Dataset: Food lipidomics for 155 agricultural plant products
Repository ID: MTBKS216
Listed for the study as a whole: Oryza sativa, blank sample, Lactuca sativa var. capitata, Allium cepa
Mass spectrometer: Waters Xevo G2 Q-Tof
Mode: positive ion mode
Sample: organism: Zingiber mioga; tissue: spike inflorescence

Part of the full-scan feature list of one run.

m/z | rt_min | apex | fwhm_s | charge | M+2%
560.5036 | 6.36 | 1.8e3 | 4 | - | -
1299.9330 | 6.36 | 1.5e3 | 26 | 1 | 30
786.6064 | 6.36 | 1.2e3 | 15 | - | -
1037.7862 | 6.36 | 9.6e2 | 8 | - | -
1123.8006 | 6.36 | 9.1e2 | 20 | - | -
712.4834 | 6.36 | 8.9e2 | 20 | - | -
149.9317 | 6.36 | 8.1e2 | 35 | - | -
1316.9431 | 6.36 | 5.3e2 | 6 | - | -
603.5301 | 6.36 | 5.0e2 | 18 | - | -
1057.8170 | 6.38 | 2.4e3 | 6 | - | -
1029.7578 | 6.38 | 2.0e3 | 8 | - | -
607.5646 | 6.38 | 1.2e3 | 10 | - | -
712.6624 | 6.38 | 1.2e3 | 10 | - | -
893.7375 | 6.38 | 1.1e3 | 10 | - | -
785.5907 | 6.38 | 7.7e2 | 23 | - | -
1147.8616 | 6.38 | 5.9e2 | 14 | - | -
886.7423 | 6.38 | 5.6e2 | 12 | - | -
1356.9689 | 6.38 | 5.5e2 | 12 | - | -
1393.0023 | 6.38 | 4.8e2 | 8 | - | -
940.7439 | 6.38 | 4.7e2 | 7 | - | -
1380.9610 | 6.38 | 4.1e2 | 13 | - | -
1160.8534 | 6.40 | 1.3e3 | 14 | - | -
313.2745 | 6.40 | 1.1e3 | 12 | - | -
1145.8248 | 6.40 | 1.1e3 | 10 | - | -
1192.8689 | 6.40 | 8.2e2 | 11 | - | -
942.7844 | 6.40 | 7.9e2 | 14 | - | -
1191.9191 | 6.40 | 6.8e2 | 8 | - | -
999.7092 | 6.40 | 6.6e2 | 15 | - | -
1418.9783 | 6.40 | 6.3e2 | 10 | - | -
1112.8579 | 6.40 | 5.9e2 | 18 | - | -
1177.8356 | 6.40 | 5.7e2 | 16 | - | -
1015.7338 | 6.40 | 4.8e2 | 6 | - | -
1573.1272 | 6.40 | 4.2e2 | 6 | - | -
782.5663 | 6.42 | 1.5e3 | 21 | - | -
718.5285 | 6.42 | 9.9e2 | 10 | - | -
302.2164 | 6.42 | 8.4e2 | 12 | - | -
233.1888 | 6.42 | 7.5e2 | 21 | - | -
576.5181 | 6.42 | 7.0e2 | 12 | - | -
654.6030 | 6.42 | 6.6e2 | 11 | - | -
1189.8757 | 6.45 | 2.3e3 | 19 | - | -
1143.8469 | 6.45 | 2.3e3 | 10 | - | -
1028.8332 | 6.45 | 1.8e3 | 14 | - | -
1124.8296 | 6.45 | 1.5e3 | 11 | - | -
982.8434 | 6.45 | 1.3e3 | 11 | - | -
1298.9235 | 6.45 | 1.2e3 | 11 | - | -
1100.8368 | 6.45 | 9.9e2 | 11 | - | -
1280.9396 | 6.45 | 7.5e2 | 18 | - | -
1200.8985 | 6.45 | 6.5e2 | 8 | - | -
189.1640 | 6.45 | 5.7e2 | 13 | - | -
1198.9004 | 6.45 | 5.4e2 | 12 | - | -
337.2740 | 6.45 | 5.3e2 | 14 | - | -
1094.8024 | 6.45 | 5.3e2 | 8 | - | -
689.4949 | 6.45 | 5.1e2 | 14 | - | -
1114.8144 | 6.45 | 4.5e2 | 13 | - | -
1136.8288 | 6.49 | 1.9e3 | 13 | - | -
1159.8571 | 6.49 | 1.6e3 | 10 | - | -
982.8276 | 6.49 | 1.3e3 | 11 | 1 | -
1445.9598 | 6.49 | 1.0e3 | 12 | - | -
1055.7813 | 6.49 | 8.4e2 | 11 | 1 | -
1135.8306 | 6.49 | 7.7e2 | 25 | - | -
996.8148 | 6.49 | 7.2e2 | 12 | - | -
1411.9764 | 6.49 | 6.2e2 | 16 | - | -
1114.8563 | 6.49 | 4.8e2 | 13 | - | -
1393.9975 | 6.49 | 4.8e2 | 11 | - | -
1162.9114 | 6.49 | 4.6e2 | 15 | - | -
1122.8110 | 6.52 | 1.1e3 | 26 | - | -
1185.8802 | 6.52 | 1.1e3 | 8 | 1 | -
1125.8162 | 6.52 | 8.2e2 | 10 | - | -
673.4773 | 6.52 | 8.2e2 | 17 | - | -
1131.8828 | 6.52 | 7.5e2 | 15 | - | -
1111.8447 | 6.52 | 5.1e2 | 10 | - | -
1216.8797 | 6.52 | 4.9e2 | 11 | - | -
1231.9015 | 6.52 | 4.8e2 | 8 | - | -
1092.8459 | 6.52 | 3.6e2 | 10 | - | -
1169.8649 | 6.53 | 2.2e3 | 8 | 1 | -
887.7355 | 6.53 | 9.3e2 | 4 | - | -
317.2120 | 6.53 | 8.1e2 | 9 | - | -
1160.8908 | 6.53 | 6.0e2 | 21 | - | -
1186.9117 | 6.53 | 5.8e2 | 9 | - | -
892.7715 | 6.53 | 5.8e2 | 5 | - | -
1385.9693 | 6.53 | 5.0e2 | 10 | - | -
1414.0246 | 6.53 | 3.9e2 | 7 | - | -
1191.9029 | 6.56 | 1.5e3 | 9 | - | -
886.7210 | 6.56 | 1.2e3 | 9 | - | -
856.6886 | 6.56 | 9.2e2 | 12 | - | -
1190.9117 | 6.56 | 7.2e2 | 6 | - | -
1300.9520 | 6.56 | 5.3e2 | 11 | - | -
1317.9408 | 6.56 | 5.1e2 | 12 | - | -
697.4679 | 6.56 | 4.3e2 | 7 | - | -
1126.8912 | 6.58 | 2.4e3 | 6 | - | -
1108.8253 | 6.58 | 1.5e3 | 21 | - | -
1191.8853 | 6.58 | 1.3e3 | 20 | - | -
1433.0219 | 6.58 | 7.7e2 | 15 | 1 | -
1219.9227 | 6.58 | 5.1e2 | 4 | - | -
593.5288 | 6.58 | 4.6e2 | 5 | - | -
1128.8837 | 6.59 | 1.3e3 | 9 | - | -
1096.8371 | 6.59 | 1.1e3 | 7 | 1 | -
1071.8125 | 6.59 | 9.0e2 | 7 | - | -
1205.9185 | 6.59 | 6.9e2 | 11 | - | -
896.7237 | 6.59 | 6.0e2 | 12 | - | -
664.6217 | 6.59 | 5.8e2 | 6 | - | -
1082.7868 | 6.59 | 4.9e2 | 5 | - | -
1153.8399 | 6.60 | 7.0e2 | 8 | - | -
943.7881 | 6.60 | 5.9e2 | 3 | - | -
1186.8478 | 6.60 | 5.6e2 | 7 | - | -
1447.0072 | 6.60 | 5.4e2 | 7 | - | -
718.5119 | 6.60 | 5.0e2 | 7 | - | -
139.1245 | 6.60 | 4.7e2 | 3 | - | -
1166.8792 | 6.61 | 1.3e3 | 6 | 1 | -
1144.8631 | 6.61 | 1.3e3 | 3 | - | -
884.7370 | 6.61 | 1.0e3 | 5 | - | -
1001.8065 | 6.61 | 9.2e2 | 6 | - | -
1108.8087 | 6.61 | 7.9e2 | 5 | - | -
1148.8112 | 6.61 | 4.4e2 | 5 | - | -
884.7051 | 6.62 | 2.4e3 | 5 | 1 | -
871.6927 | 6.62 | 1.6e3 | 12 | - | -
391.2807 | 6.62 | 1.5e3 | 5 | - | -
1038.8282 | 6.62 | 1.3e3 | 7 | 1 | -
1000.8138 | 6.62 | 8.1e2 | 4 | - | -
951.8070 | 6.62 | 5.6e2 | 5 | - | -
1079.8482 | 6.62 | 5.6e2 | 7 | - | -
1325.9645 | 6.62 | 4.4e2 | 5 | - | -
544.5444 | 6.62 | 3.7e2 | 8 | - | -
129.1015 | 6.62 | 3.7e2 | 5 | - | -
1024.8161 | 6.63 | 1.2e3 | 15 | - | -
448.2874 | 6.63 | 1.0e3 | 8 | - | -
972.7975 | 6.63 | 8.4e2 | 5 | - | -
1174.9046 | 6.63 | 6.2e2 | 4 | - | -
233.1858 | 6.63 | 6.0e2 | 6 | - | -
1006.8156 | 6.63 | 4.8e2 | 9 | - | -
847.7133 | 6.63 | 3.8e2 | 4 | - | -
400.2842 | 6.64 | 2.5e3 | 14 | 1 | -
1169.8465 | 6.64 | 2.2e3 | 10 | 1 | -
904.7555 | 6.64 | 1.1e3 | 5 | - | -
398.3823 | 6.64 | 6.7e2 | 6 | - | -
909.7807 | 6.64 | 5.8e2 | 8 | - | -
1015.7525 | 6.64 | 5.6e2 | 13 | - | -
1357.9932 | 6.64 | 5.1e2 | 7 | - | -
1392.0341 | 6.64 | 3.5e2 | 7 | - | -
1114.8525 | 6.65 | 9.8e2 | 11 | - | -
1199.8875 | 6.65 | 8.1e2 | 9 | - | -
190.9560 | 6.65 | 7.0e2 | 11 | - | -
427.3777 | 6.65 | 5.4e2 | 9 | - | -
1201.8866 | 6.65 | 4.7e2 | 6 | - | -
1378.9904 | 6.65 | 4.1e2 | 8 | - | -
1351.9923 | 6.65 | 3.4e2 | 4 | - | -
1134.8140 | 6.66 | 1.8e3 | 21 | 1 | -
1298.9301 | 6.66 | 1.2e3 | 5 | - | -
190.9584 | 6.66 | 1.1e3 | 13 | - | -
207.1772 | 6.66 | 6.5e2 | 13 | - | -
1300.9610 | 6.66 | 4.8e2 | 4 | - | -
576.5005 | 6.66 | 4.8e2 | 11 | - | -
1363.9678 | 6.66 | 4.6e2 | 5 | - | -
1158.8695 | 6.68 | 1.9e3 | 10 | - | -
1159.8875 | 6.68 | 1.7e3 | 12 | - | -
1125.8523 | 6.68 | 1.4e3 | 8 | 1 | -
888.7707 | 6.68 | 1.1e3 | 5 | - | -
1174.8842 | 6.68 | 1.1e3 | 13 | 1 | -
1188.8664 | 6.68 | 9.8e2 | 10 | - | -
1168.8710 | 6.68 | 7.4e2 | 9 | - | -
688.4728 | 6.68 | 5.6e2 | 7 | - | -
1143.8473 | 6.68 | 5.3e2 | 8 | - | -
1130.8340 | 6.68 | 4.7e2 | 9 | - | -
189.1643 | 6.68 | 3.6e2 | 11 | - | -
910.7452 | 6.69 | 1.7e3 | 9 | - | -
1113.8489 | 6.69 | 1.4e3 | 8 | - | -
1109.8300 | 6.69 | 1.1e3 | 5 | - | -
1098.8413 | 6.69 | 1.0e3 | 6 | - | -
1096.8177 | 6.69 | 9.2e2 | 9 | - | -
888.7478 | 6.69 | 7.5e2 | 6 | - | -
1186.8925 | 6.69 | 7.3e2 | 10 | - | -
392.2874 | 6.69 | 7.0e2 | 6 | - | -
1150.8691 | 6.69 | 7.0e2 | 7 | 1 | -
1025.8404 | 6.69 | 5.8e2 | 5 | - | -
1354.9994 | 6.69 | 4.2e2 | 9 | - | -
1102.8459 | 6.70 | 9.6e2 | 7 | 1 | -
1023.8431 | 6.70 | 8.1e2 | 10 | - | -
283.2055 | 6.70 | 8.1e2 | 9 | - | -
1067.8412 | 6.70 | 7.7e2 | 5 | - | -
1150.8505 | 6.70 | 6.0e2 | 10 | - | -
1299.9474 | 6.70 | 5.8e2 | 10 | - | -
1141.8485 | 6.70 | 5.5e2 | 9 | - | -
1447.9675 | 6.72 | 1.8e3 | 7 | - | -
1064.8239 | 6.72 | 1.2e3 | 8 | - | -
912.7539 | 6.72 | 1.1e3 | 7 | - | -
1184.8791 | 6.72 | 9.3e2 | 14 | - | -
1152.8494 | 6.72 | 8.2e2 | 9 | - | -
1090.8415 | 6.72 | 8.0e2 | 5 | - | -
1438.9770 | 6.72 | 7.6e2 | 6 | - | -
1096.8549 | 6.72 | 7.5e2 | 7 | - | -
612.5595 | 6.72 | 7.3e2 | 7 | - | -
1162.8606 | 6.72 | 6.0e2 | 5 | - | -
783.5741 | 6.72 | 5.7e2 | 7 | - | -
1229.9120 | 6.72 | 4.4e2 | 11 | - | -
1128.8601 | 6.73 | 2.1e3 | 9 | - | -
971.8003 | 6.73 | 1.1e3 | 6 | 1 | -
1449.9711 | 6.73 | 9.4e2 | 8 | - | -
1204.8951 | 6.73 | 7.8e2 | 13 | - | -
1097.8386 | 6.73 | 7.4e2 | 9 | - | -
783.5608 | 6.73 | 7.3e2 | 11 | - | -
233.1924 | 6.73 | 7.1e2 | 11 | - | -
822.6751 | 6.73 | 6.1e2 | 9 | - | -
302.2177 | 6.73 | 5.7e2 | 11 | - | -
1200.8760 | 6.73 | 4.9e2 | 8 | - | -
582.4240 | 6.73 | 4.8e2 | 10 | - | -
842.6896 | 6.73 | 4.4e2 | 6 | - | -
1115.8483 | 6.73 | 4.1e2 | 18 | - | -
746.6742 | 6.73 | 3.6e2 | 5 | - | -
720.6509 | 6.75 | 2.0e3 | 5 | - | -
1138.8322 | 6.75 | 1.3e3 | 30 | - | -
577.5194 | 6.75 | 8.4e2 | 8 | - | -
1429.0478 | 6.75 | 5.2e2 | 11 | - | -
1203.8745 | 6.75 | 4.7e2 | 7 | - | -
1327.9756 | 6.75 | 3.6e2 | 7 | - | -
313.2761 | 6.77 | 2.0e3 | 6 | - | -
844.6776 | 6.77 | 1.2e3 | 6 | - | -
1159.8606 | 6.77 | 7.7e2 | 6 | - | -
1200.9099 | 6.77 | 6.6e2 | 10 | - | -
998.8252 | 6.77 | 6.6e2 | 11 | - | -
1150.8139 | 6.77 | 6.0e2 | 7 | - | -
1336.9700 | 6.77 | 5.8e2 | 8 | - | -
1216.9248 | 6.77 | 5.6e2 | 6 | 1 | -
1148.8720 | 6.77 | 4.6e2 | 14 | - | -
313.2725 | 6.78 | 2.2e3 | 8 | - | -
712.6745 | 6.78 | 1.7e3 | 6 | - | -
1191.8901 | 6.78 | 1.0e3 | 11 | - | -
698.6570 | 6.78 | 9.8e2 | 7 | - | -
718.5296 | 6.78 | 9.7e2 | 12 | - | -
753.6009 | 6.78 | 9.5e2 | 5 | - | -
711.6643 | 6.78 | 8.9e2 | 7 | - | -
709.6535 | 6.78 | 8.8e2 | 5 | - | -
1123.8341 | 6.78 | 7.5e2 | 7 | - | -
1065.8230 | 6.78 | 7.3e2 | 7 | 1 | -
740.6881 | 6.78 | 5.9e2 | 6 | - | -
1057.8159 | 6.78 | 5.4e2 | 8 | - | -
787.6036 | 6.78 | 3.6e2 | 7 | - | -
1352.9838 | 6.78 | 3.4e2 | 7 | - | -
1137.8297 | 6.80 | 2.4e3 | 23 | - | -
653.6064 | 6.80 | 1.5e3 | 7 | - | -
1071.8176 | 6.80 | 1.5e3 | 8 | - | -
840.6856 | 6.80 | 1.4e3 | 9 | - | -
1189.8583 | 6.80 | 1.1e3 | 8 | - | -
685.6157 | 6.80 | 1.1e3 | 7 | - | -
780.5491 | 6.80 | 8.1e2 | 16 | - | -
1230.9056 | 6.80 | 3.8e2 | 7 | - | -
822.7020 | 6.80 | 3.8e2 | 4 | - | -
635.5957 | 6.81 | 2.5e3 | 9 | 1 | -
1008.8066 | 6.81 | 2.5e3 | 4 | 1 | 30
1173.8758 | 6.81 | 2.3e3 | 14 | - | -
914.7772 | 6.81 | 1.1e3 | 4 | - | -
1298.9507 | 6.81 | 5.2e2 | 7 | - | -
1099.8458 | 6.83 | 1.3e3 | 10 | 1 | 41
784.5808 | 6.83 | 9.2e2 | 19 | - | -
1333.9638 | 6.83 | 8.9e2 | 10 | 1 | -
684.6555 | 6.83 | 6.9e2 | 7 | - | -
726.6776 | 6.83 | 4.1e2 | 6 | - | -
654.6181 | 6.83 | 3.9e2 | 3 | - | -
1129.8361 | 6.84 | 1.2e3 | 6 | - | -
1219.9135 | 6.84 | 9.8e2 | 6 | - | -
710.7002 | 6.84 | 7.9e2 | 5 | - | -
827.6887 | 6.84 | 6.8e2 | 5 | - | -
1415.0165 | 6.84 | 4.9e2 | 6 | - | -
1367.9890 | 6.84 | 4.8e2 | 11 | - | -
847.6861 | 6.84 | 4.7e2 | 4 | - | -
1140.8779 | 6.84 | 4.1e2 | 6 | - | -
1091.8420 | 6.84 | 3.9e2 | 4 | - | -
845.7045 | 6.85 | 2.2e3 | 7 | - | -
391.2870 | 6.85 | 1.7e3 | 4 | - | -
700.6606 | 6.85 | 1.0e3 | 6 | - | -
1055.8419 | 6.85 | 8.1e2 | 3 | - | -
1333.9386 | 6.85 | 8.1e2 | 5 | - | -
983.8367 | 6.85 | 7.7e2 | 6 | - | -
1448.9653 | 6.85 | 6.7e2 | 3 | - | -
1367.0104 | 6.85 | 5.9e2 | 3 | - | -
169.1350 | 6.85 | 5.7e2 | 3 | - | -
980.7028 | 6.85 | 4.2e2 | 8 | - | -
601.4343 | 6.85 | 3.8e2 | 3 | - | -
697.6554 | 6.85 | 9.4e2 | 3 | - | -
1365.0001 | 6.85 | 8.0e2 | 11 | - | -
712.4936 | 6.85 | 5.9e2 | 7 | - | -
858.6904 | 6.85 | 5.6e2 | 6 | - | -
1353.9855 | 6.85 | 5.2e2 | 6 | - | -
1100.8368 | 6.86 | 1.2e3 | 8 | - | -
1368.0062 | 6.86 | 8.4e2 | 6 | 1 | -
911.7601 | 6.86 | 6.1e2 | 3 | 1 | -
854.6794 | 6.86 | 4.9e2 | 2 | - | -
1218.9143 | 6.86 | 1.2e3 | 8 | - | -
1359.9841 | 6.86 | 9.5e2 | 6 | 1 | -
688.4879 | 6.86 | 9.4e2 | 19 | - | -
1203.9013 | 6.86 | 6.7e2 | 6 | - | -
936.7641 | 6.86 | 5.8e2 | 3 | - | -
603.5335 | 6.86 | 5.6e2 | 3 | - | -
786.5951 | 6.86 | 5.3e2 | 10 | - | -
1048.8157 | 6.86 | 5.1e2 | 6 | - | -
1176.8343 | 6.86 | 4.7e2 | 3 | - | -
908.2681 | 6.86 | 4.6e2 | 3 | - | -
125.1060 | 6.86 | 4.3e2 | 13 | - | -
899.7273 | 6.87 | 2.1e3 | 8 | - | -
874.7248 | 6.87 | 1.9e3 | 6 | - | -
391.2800 | 6.87 | 1.7e3 | 4 | - | -
846.7038 | 6.87 | 1.5e3 | 8 | - | -
1112.8486 | 6.87 | 1.4e3 | 11 | - | -
870.6946 | 6.87 | 1.3e3 | 11 | - | -
1076.8488 | 6.87 | 1.1e3 | 1 | - | -
1125.8785 | 6.87 | 1.1e3 | 4 | - | -
660.6310 | 6.87 | 1.1e3 | 3 | - | -
1218.8917 | 6.87 | 1.1e3 | 8 | - | -
952.7732 | 6.87 | 8.9e2 | 8 | - | -
1156.8778 | 6.87 | 8.4e2 | 2 | - | -
1360.0081 | 6.87 | 8.4e2 | 3 | - | -
1090.8226 | 6.87 | 7.8e2 | 6 | - | -
330.3399 | 6.87 | 7.0e2 | 4 | - | -
780.5692 | 6.87 | 6.4e2 | 4 | - | -
1144.8811 | 6.87 | 5.6e2 | 2 | - | -
1056.8509 | 6.87 | 3.5e2 | 2 | - | -
1173.8616 | 6.87 | 1.4e3 | 5 | - | -
590.5505 | 6.87 | 1.2e3 | 3 | - | -
770.6008 | 6.87 | 1.2e3 | 1 | - | -
397.3767 | 6.87 | 1.2e3 | 4 | - | -
660.6226 | 6.87 | 1.1e3 | 3 | 1 | -
1189.8757 | 6.87 | 9.9e2 | 3 | - | -
1026.8065 | 6.87 | 8.6e2 | 3 | - | -
205.1944 | 6.87 | 8.0e2 | 5 | - | -
1040.8138 | 6.87 | 6.9e2 | 3 | - | -
906.2530 | 6.87 | 6.2e2 | 3 | - | -
1040.7597 | 6.87 | 5.4e2 | 3 | - | -
1135.8112 | 6.87 | 5.0e2 | 2 | - | -
1199.8723 | 6.87 | 4.0e2 | 10 | - | -
885.7198 | 6.87 | 3.7e2 | 4 | - | -
1174.9031 | 6.88 | 1.3e3 | 3 | - | -
783.5718 | 6.88 | 8.6e2 | 4 | - | -
1187.8957 | 6.88 | 7.3e2 | 5 | - | -
1150.8412 | 6.88 | 6.9e2 | 10 | - | -
1139.8194 | 6.88 | 6.8e2 | 2 | - | -
1122.8322 | 6.88 | 5.8e2 | 9 | - | -
916.7928 | 6.88 | 3.7e2 | 5 | - | -
571.5068 | 6.89 | 2.4e3 | 5 | 1 | 25
1155.8499 | 6.89 | 1.9e3 | 10 | - | -
691.5059 | 6.89 | 1.3e3 | 27 | - | -
871.5625 | 6.89 | 1.1e3 | 4 | 1 | -
629.5655 | 6.89 | 1.1e3 | 5 | - | -
907.2643 | 6.89 | 9.5e2 | 3 | - | -
710.6666 | 6.89 | 9.5e2 | 4 | - | -
1037.8273 | 6.89 | 9.2e2 | 3 | - | -
1039.7816 | 6.89 | 8.8e2 | 4 | - | -
171.1501 | 6.89 | 8.4e2 | 3 | - | -
1186.8638 | 6.89 | 7.1e2 | 5 | - | -
900.7371 | 6.89 | 6.8e2 | 9 | - | -
1203.8729 | 6.89 | 5.8e2 | 8 | 1 | -
687.6216 | 6.89 | 5.6e2 | 5 | - | -
717.5344 | 6.89 | 4.5e2 | 10 | - | -
673.4777 | 6.89 | 4.5e2 | 4 | - | -
953.7853 | 6.89 | 4.1e2 | 3 | - | -
1230.9261 | 6.89 | 3.5e2 | 3 | - | -
1200.8899 | 6.90 | 7.3e2 | 8 | - | -
616.5801 | 6.90 | 6.1e2 | 4 | - | -
1172.9156 | 6.90 | 2.4e3 | 7 | 1 | -
864.7383 | 6.90 | 2.0e3 | 5 | 1 | 22
716.5196 | 6.90 | 1.7e3 | 14 | - | -
1217.9028 | 6.90 | 1.5e3 | 15 | - | -
886.7458 | 6.90 | 1.4e3 | 8 | - | -
905.7639 | 6.90 | 1.3e3 | 7 | - | -
616.5641 | 6.90 | 1.0e3 | 5 | - | -
832.7056 | 6.90 | 8.8e2 | 7 | - | -
907.7916 | 6.90 | 8.4e2 | 6 | - | -
630.5797 | 6.90 | 8.4e2 | 5 | - | -
1174.8652 | 6.90 | 8.0e2 | 5 | - | -
878.7461 | 6.90 | 5.2e2 | 3 | - | -
847.7138 | 6.90 | 5.2e2 | 12 | - | -
1231.8964 | 6.90 | 4.9e2 | 5 | - | -
994.8286 | 6.90 | 4.3e2 | 4 | - | -
1080.8188 | 6.91 | 1.2e3 | 5 | - | -
756.5507 | 6.91 | 9.9e2 | 10 | 1 | -
875.7375 | 6.91 | 7.8e2 | 8 | - | -
1354.9833 | 6.91 | 6.8e2 | 9 | - | -
892.7712 | 6.91 | 6.6e2 | 5 | - | -
1134.8437 | 6.91 | 3.7e2 | 5 | - | -
618.4551 | 6.91 | 3.4e2 | 3 | - | -
615.5710 | 6.92 | 1.5e3 | 7 | - | -
1092.8460 | 6.92 | 1.2e3 | 6 | 1 | -
982.8314 | 6.92 | 1.2e3 | 10 | - | -
1090.8053 | 6.92 | 6.4e2 | 3 | - | -
983.8498 | 6.92 | 6.0e2 | 7 | - | -
190.9564 | 6.92 | 5.7e2 | 5 | - | -
1101.8448 | 6.92 | 3.7e2 | 6 | - | -
647.5967 | 6.93 | 1.9e3 | 5 | 1 | -
1159.8932 | 6.93 | 1.5e3 | 8 | - | -
1092.8321 | 6.93 | 1.0e3 | 11 | 1 | -
1441.9582 | 6.93 | 9.5e2 | 5 | - | -
683.6484 | 6.93 | 8.8e2 | 3 | - | -
300.2305 | 6.93 | 8.8e2 | 6 | - | -
1471.0378 | 6.93 | 7.3e2 | 6 | - | -
1140.8321 | 6.93 | 7.2e2 | 5 | - | -
1466.0325 | 6.93 | 6.5e2 | 7 | - | -
1199.9074 | 6.93 | 6.2e2 | 6 | - | -
1392.0098 | 6.93 | 4.3e2 | 6 | - | -
674.6382 | 6.93 | 3.6e2 | 6 | - | -
782.5685 | 6.94 | 1.4e3 | 30 | - | -
1081.8350 | 6.94 | 1.1e3 | 3 | - | -
983.8176 | 6.94 | 8.4e2 | 5 | - | -
